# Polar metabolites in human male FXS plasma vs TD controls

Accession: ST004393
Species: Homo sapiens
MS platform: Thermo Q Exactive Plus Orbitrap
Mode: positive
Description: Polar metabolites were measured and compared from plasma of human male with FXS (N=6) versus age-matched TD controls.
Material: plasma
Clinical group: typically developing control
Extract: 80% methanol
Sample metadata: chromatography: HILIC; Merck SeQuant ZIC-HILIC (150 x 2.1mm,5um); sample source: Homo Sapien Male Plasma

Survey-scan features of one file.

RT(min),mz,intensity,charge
13.12,959.382,1.2e5,-
13.15,168.113,5.0e4,-
13.15,121.076,5.0e4,-
13.15,193.097,4.2e4,-
13.15,115.050,3.5e4,-
13.17,205.129,5.1e4,-
13.17,206.025,4.5e4,-
13.20,128.090,4.8e4,-
13.22,120.081,5.7e4,-
13.22,144.102,5.6e4,-
13.22,142.106,5.3e4,-
13.22,220.133,4.3e4,-
13.22,182.092,4.1e4,-
13.22,206.067,3.9e4,-
13.27,141.121,5.7e4,-
13.27,324.216,5.1e4,-
13.27,96.064,3.7e4,-
13.27,475.956,3.5e4,-
13.29,198.124,5.0e4,-
13.29,140.126,4.1e4,-
13.32,126.103,3.1e5,-
13.32,225.144,4.4e4,-
13.32,215.158,4.3e4,-
13.32,163.086,4.1e4,-
13.32,127.058,3.9e4,-
13.32,172.112,3.8e4,-
13.34,72.045,5.5e4,-
13.34,278.248,4.4e4,-
13.34,210.112,3.8e4,-
13.37,182.081,4.6e4,-
13.37,165.068,4.3e4,-
13.39,274.092,4.3e4,-
13.39,269.211,3.6e4,-
13.41,127.087,6.0e5,-
13.41,192.138,3.6e4,-
13.44,156.991,6.2e4,-
13.44,180.102,4.1e4,-
13.46,83.086,3.8e4,-
13.49,195.134,5.0e4,-
13.49,966.385,4.9e4,-
